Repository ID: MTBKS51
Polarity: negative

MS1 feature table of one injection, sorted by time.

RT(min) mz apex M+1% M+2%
5.97 665.240 3.0e0 - -
5.99 100.935 1.4e1 - -
5.99 112.984 5.1e0 - -
5.99 119.001 4.6e0 - -
6.00 529.014 1.3e1 - -
6.00 522.341 1.1e1 - -
6.00 218.868 6.1e0 - -
6.00 127.867 4.7e0 - -
6.00 791.230 4.1e0 - -
6.00 103.919 1.3e1 - -
6.01 593.014 1.1e1 - -
6.01 616.259 3.0e0 - -
6.02 1134.417 5.1e0 - -
6.02 133.907 4.1e0 - -
6.03 591.020 3.3e1 - -
6.03 571.268 7.1e0 - -
6.04 765.389 7.8e0 - -
6.05 575.030 2.9e1 - -
6.05 134.997 5.1e0 - -
6.05 162.992 5.1e0 - -
6.06 430.120 2.4e1 - -
6.06 448.076 1.8e1 - -
6.07 563.322 8.1e0 - -
6.08 101.935 5.6e0 - -
6.09 448.065 1.9e1 - -
6.09 103.916 1.0e1 - -
6.11 619.325 1.4e1 - -
6.11 162.984 9.1e0 - -
6.11 102.948 2.0e1 - -
6.11 101.940 8.8e0 - -
6.11 563.352 8.7e0 - -
6.13 225.112 2.2e1 - -
6.14 117.926 1.6e1 - -
6.14 134.990 8.1e0 - -
6.16 442.117 1.0e1 - -
6.16 112.987 8.1e0 - -
6.16 526.076 7.1e0 - -
6.16 673.197 6.0e0 - -
6.18 521.332 2.4e1 - -
6.18 146.931 7.1e0 - -
6.19 173.867 1.1e1 - -
6.21 134.896 8.1e0 - -
6.22 491.161 1.1e1 - -
6.22 619.332 9.1e0 - -
6.23 102.951 2.2e1 - -
6.23 135.904 4.1e0 - -
6.24 736.112 1.1e1 - -
6.25 122.894 4.1e0 - -
6.26 206.976 1.9e1 - -
6.27 102.949 2.5e1 - -
6.27 103.920 1.5e1 - -
6.27 739.235 6.1e0 - -
6.29 573.187 5.1e0 - -
6.30 183.016 1.1e1 - -
6.30 661.267 1.0e1 - -
6.30 118.927 4.1e0 - -
6.31 215.864 5.1e0 - -
6.32 162.986 1.1e1 - -
6.33 469.172 2.0e1 - -
6.33 572.214 1.0e1 - -
6.33 341.109 4.1e0 - -
6.33 103.924 1.0e1 - -
6.33 229.022 4.7e0 - -
6.34 675.267 1.7e1 - -
6.34 677.126 1.0e1 - -
6.35 554.924 9.1e0 - -
6.35 112.986 7.1e0 - -
6.35 135.121 7.1e0 - -
6.35 125.899 3.8e0 - -
6.36 438.028 3.5e1 - -
6.36 144.928 1.0e1 - -
6.36 101.943 5.1e0 - -
6.37 439.043 1.6e1 - -
6.37 133.015 1.0e1 - -
6.37 135.904 4.1e0 - -
6.38 118.994 7.1e0 - -
6.38 469.171 1.6e1 - -
6.39 595.116 1.9e1 - -
6.39 206.976 1.9e1 - -
6.39 127.870 9.1e0 - -
6.39 134.984 8.1e0 - -
6.40 146.940 1.7e1 - -
6.40 436.033 4.1e0 - -
6.41 592.176 1.1e1 - -
6.41 603.326 9.1e0 - -
6.43 617.267 2.2e1 - -
6.43 160.842 7.1e0 - -
6.43 123.904 7.0e0 - -
6.44 145.931 1.2e1 - -
6.44 503.314 4.1e0 - -
6.44 135.900 6.8e0 - -
6.46 605.347 1.4e1 - -
6.46 545.330 1.1e1 - -
6.47 114.931 7.6e0 - -
6.47 661.294 6.1e0 - -
6.47 633.286 3.0e0 - -
6.48 162.981 9.4e0 - -
6.49 169.891 9.1e0 - -
6.49 173.876 9.1e0 - -
6.50 469.773 4.1e0 - -
6.52 127.869 9.6e0 - -
6.53 183.014 1.3e1 - -
6.53 178.970 1.0e1 - -
6.53 779.277 5.1e0 - -
6.53 122.895 5.1e0 - -
6.55 471.185 3.1e1 - -
6.55 561.341 7.1e0 - -
6.56 100.934 1.4e1 - -
6.56 123.905 1.1e1 - -
6.57 125.925 5.0e0 - -
6.57 517.288 3.0e0 - -
6.60 225.896 3.0e0 - -
6.62 157.869 4.1e0 - -
6.63 605.342 1.4e1 - -
6.63 161.856 4.1e0 - -
6.65 206.973 2.1e1 - -
6.65 183.009 9.1e0 - -
6.66 146.942 1.3e1 - -
6.66 134.982 8.1e0 - -
6.66 352.852 7.1e0 - -
6.67 123.904 1.1e1 - -
6.68 137.010 3.6e1 - -
6.68 178.977 8.1e0 - -
6.68 118.993 5.1e0 - -
6.69 103.919 1.2e1 - -
6.69 117.927 1.1e1 - -
6.70 144.924 1.1e1 - -
6.71 207.836 4.1e0 - -
6.72 605.356 1.3e1 - -
6.72 534.061 1.1e1 - -
6.73 623.204 2.2e1 - -
6.78 187.849 8.1e0 - -
6.79 127.869 1.3e1 - -
6.79 160.841 1.2e1 - -
6.80 469.787 4.1e0 - -
6.82 115.921 2.9e1 - -
6.82 134.892 1.0e1 - -
6.83 112.986 7.1e0 - -
6.83 174.833 3.0e0 - -
6.84 479.257 8.1e0 - -
6.86 262.863 6.1e0 - -
6.88 102.949 2.7e1 - -
6.90 444.135 3.0e1 - -
6.90 206.972 1.7e1 - -
6.90 161.863 5.1e0 - -
6.90 605.339 5.1e0 - -
6.91 112.983 6.1e0 - -
6.92 479.246 1.1e1 - -
6.93 146.939 1.9e1 - -
6.93 173.877 1.2e1 - -
6.93 118.996 8.1e0 - -
6.94 128.927 4.7e0 - -
6.94 150.911 3.0e0 - -
6.95 125.874 2.3e1 - -
6.97 137.008 3.4e1 - -
6.98 162.985 2.8e1 - -
6.98 103.922 1.8e1 - -
6.98 215.862 1.0e1 - -
6.99 125.876 2.2e1 - -
7.00 134.993 7.1e0 - -
7.03 146.883 3.0e0 - -
7.04 183.019 1.3e1 - -
7.04 134.897 1.0e1 - -
7.04 100.932 1.8e1 - -
7.05 188.857 4.1e0 - -
7.08 127.873 1.8e1 - -
7.08 587.344 6.1e0 - -
7.09 134.992 1.6e1 - -
7.10 183.013 1.5e1 - -
7.11 174.879 1.2e1 - -
7.12 125.873 2.3e1 - -
7.13 134.900 9.7e0 - -
7.13 112.987 8.1e0 - -
7.13 151.922 4.1e0 - -
7.14 545.333 6.1e0 - -
7.15 613.256 2.0e1 - -
7.16 206.976 1.9e1 - -
7.16 118.992 9.1e0 - -
7.16 215.870 7.1e0 - -
7.17 102.947 2.6e1 - -
7.19 122.902 8.1e0 - -
7.22 205.126 3.0e0 - -
7.23 206.974 2.3e1 - -
7.24 118.997 5.1e0 - -
7.25 135.901 9.8e0 - -
7.25 114.932 9.4e0 - -
7.25 112.982 6.1e0 - -
7.26 103.921 1.5e1 - -
7.26 125.927 8.1e0 - -
7.26 144.927 8.9e0 - -
7.26 162.838 7.1e0 - -
7.26 188.850 5.1e0 - -
7.27 135.897 7.1e0 - -
7.28 190.935 8.1e0 - -
7.28 172.866 7.4e0 - -
7.28 182.897 4.1e0 - -
7.30 101.938 9.2e0 - -
7.31 144.919 1.3e1 - -
7.31 207.839 9.1e0 - -
7.31 112.985 7.1e0 - -
7.31 174.873 9.0e0 - -
7.32 162.983 2.2e1 - -
7.32 335.788 5.1e0 - -
7.33 114.941 9.1e0 - -
7.33 172.869 7.1e0 - -
7.35 206.968 1.9e1 - -
7.36 458.153 2.8e1 - -
7.37 162.987 8.6e0 - -
7.37 218.868 1.0e1 - -
7.39 242.177 2.8e1 - -
7.39 117.929 1.8e1 - -
7.40 183.015 1.6e1 - -
7.40 125.931 1.2e1 - -
7.40 126.880 4.1e0 - -
7.43 112.985 8.1e0 - -
7.44 127.872 2.0e1 - -
7.44 134.982 7.6e0 - -
7.45 173.869 1.3e1 - -
7.45 162.842 1.1e1 - -
7.45 179.840 3.0e0 - -
7.46 115.921 3.2e1 - -
7.46 172.863 5.1e0 - -
7.47 206.975 1.8e1 - -
7.47 144.924 1.1e1 - -
7.47 162.835 8.5e0 - -
7.48 145.933 1.0e1 - -
7.49 425.115 6.1e0 - -
7.51 117.926 1.9e1 - -
7.51 183.015 1.6e1 - -
7.51 123.901 1.0e1 - -
7.51 217.866 1.0e1 - -
7.51 141.871 5.8e0 - -
7.51 156.889 3.0e0 - -
7.52 458.160 1.6e1 - -
7.52 146.935 1.5e1 - -
7.53 118.996 9.1e0 - -
7.53 105.936 4.1e0 - -
7.56 170.840 1.0e1 - -
7.56 112.986 7.1e0 - -
7.57 206.980 2.1e1 - -
7.57 134.988 7.1e0 - -
7.58 144.923 1.1e1 - -
7.58 976.380 2.0e0 - -
7.61 157.864 7.8e0 - -
7.63 135.904 1.0e1 - -
7.63 165.905 6.1e0 - -
7.63 190.915 5.1e0 - -
7.64 161.859 7.1e0 - -
7.64 855.452 4.1e0 - -
7.65 102.949 2.4e1 - -
7.65 206.979 1.7e1 - -
7.65 136.888 8.1e0 - -
7.65 144.923 7.1e0 - -
7.67 159.861 6.1e0 - -
7.67 329.231 4.1e0 - -
7.69 162.986 1.4e1 - -
7.69 146.939 1.3e1 - -
7.69 379.784 4.1e0 - -
7.70 100.935 2.2e1 - -
7.70 379.774 6.1e0 - -
7.70 134.895 1.8e1 - -
7.70 162.845 7.1e0 - -
7.71 174.878 8.1e0 - -
7.73 102.950 2.7e1 - -
7.73 148.897 3.0e0 - -
7.74 162.894 3.0e0 - -
7.75 134.989 1.2e1 - -
7.75 160.838 9.1e0 - -
7.75 307.861 4.8e0 - -
7.75 677.139 4.1e0 - -
7.76 159.872 9.1e0 - -
7.77 206.973 2.0e1 - -
7.77 144.924 1.5e1 - -
7.77 183.015 1.5e1 - -
7.77 179.840 3.0e0 - -
7.78 125.878 2.6e1 - -
7.78 178.974 9.1e0 - -
7.79 605.355 6.1e0 - -
7.79 147.897 4.3e0 - -
7.79 107.909 3.0e0 - -
7.80 178.859 5.1e0 - -
7.80 317.790 3.0e0 - -
7.80 114.937 7.1e0 - -
7.81 115.919 2.8e1 - -
7.81 124.890 4.1e0 - -
7.84 218.862 8.1e0 - -
7.85 127.869 2.0e1 - -
7.85 114.932 1.2e1 - -
7.85 199.847 7.1e0 - -
7.85 187.983 6.7e0 - -
7.86 101.928 6.9e0 - -
7.86 144.884 3.0e0 - -
7.86 100.936 1.7e1 - -
7.86 563.109 1.6e1 - -
7.86 183.012 1.2e1 - -
7.86 125.931 1.1e1 - -
7.86 145.932 1.0e1 - -
7.88 115.922 2.8e1 - -
7.90 123.907 8.8e0 - -
7.90 118.989 5.8e0 - -
7.90 104.931 3.0e0 - -
7.91 144.925 1.1e1 - -
7.91 534.094 5.1e0 - -
7.91 137.008 3.3e1 - -
7.91 122.893 7.1e0 - -
7.91 425.213 4.1e0 - -
7.92 178.981 1.2e1 - -
7.92 141.871 8.1e0 - -
7.92 177.868 5.1e0 - -
7.93 102.947 2.4e1 - -
7.93 206.976 2.1e1 - -
7.93 189.854 5.1e0 - -
7.94 168.846 6.8e0 - -
7.95 103.922 1.7e1 - -
7.95 136.893 9.8e0 - -
7.95 173.871 9.7e0 - -
7.96 151.928 3.0e0 - -
7.97 127.872 1.8e1 - -
7.97 490.110 3.0e0 - -
7.97 196.867 2.0e0 - -
7.97 125.874 2.6e1 - -
7.97 215.875 6.1e0 - -
7.97 159.861 5.1e0 - -
7.98 144.919 1.1e1 - -
7.98 142.955 2.0e0 - -
7.99 927.365 4.1e0 - -
8.01 100.933 2.5e1 - -
8.01 145.934 1.0e1 - -
8.01 152.905 6.1e0 - -
8.02 517.100 1.5e1 - -
8.02 564.105 1.0e1 - -
8.02 178.977 9.1e0 - -
8.02 135.894 5.4e0 - -
8.02 174.826 5.1e0 - -
8.02 171.895 3.0e0 - -
8.02 160.838 1.0e1 - -
8.02 207.831 6.1e0 - -
8.02 197.810 5.1e0 - -
8.03 155.869 3.0e0 - -
8.04 162.987 1.5e1 - -
8.04 146.940 1.4e1 - -
8.05 114.938 1.3e1 - -
8.05 187.855 6.6e0 - -
8.06 136.891 1.2e1 - -
8.06 123.897 6.1e0 - -
8.07 183.011 8.1e0 - -
8.07 272.788 5.1e0 - -
8.08 115.921 3.5e1 - -
8.08 112.980 7.1e0 - -
8.08 101.941 1.1e1 - -
8.08 509.228 6.1e0 - -
8.09 562.090 2.4e1 - -
8.09 117.931 1.7e1 - -
8.11 102.951 2.3e1 - -
8.12 153.876 4.1e0 - -
8.13 125.876 2.7e1 - -
8.13 143.993 5.1e0 - -
8.13 168.838 3.0e0 - -
8.13 103.923 1.3e1 - -
8.13 183.015 8.0e0 - -
8.13 186.860 4.1e0 - -
8.14 129.868 5.1e0 - -
8.15 262.857 1.1e1 - -
8.15 178.973 7.9e0 - -
8.17 563.106 1.9e1 - -
8.17 172.832 6.6e0 - -
8.18 352.858 5.1e0 - -
8.18 161.854 4.1e0 - -
8.19 102.950 2.5e1 - -
8.19 145.935 1.4e1 - -
8.20 146.941 1.5e1 - -
8.21 171.882 6.2e0 - -
8.22 155.869 6.1e0 - -
8.23 562.105 1.4e1 - -
8.23 112.987 1.0e1 - -
8.24 125.873 2.9e1 - -
8.24 100.933 2.8e1 - -
8.24 127.943 3.0e0 - -
8.24 159.879 7.1e0 - -
8.24 517.093 4.1e0 - -
8.25 173.874 1.2e1 - -
8.25 101.937 1.1e1 - -
8.25 151.884 6.1e0 - -
8.26 174.872 1.5e1 - -
8.27 206.972 1.7e1 - -
8.27 122.899 8.7e0 - -
8.27 511.252 8.1e0 - -
8.28 134.892 1.5e1 - -
8.28 162.838 1.4e1 - -
8.29 1184.225 3.0e0 - -
8.32 160.844 1.2e1 - -
8.32 136.901 8.1e0 - -
8.32 469.804 5.1e0 - -
8.33 100.931 2.8e1 - -
8.33 178.979 1.7e1 - -
8.33 164.841 7.1e0 - -
8.33 1467.173 2.0e0 - -
8.34 164.024 3.0e0 - -
8.35 117.929 2.3e1 - -
8.35 125.934 1.1e1 - -
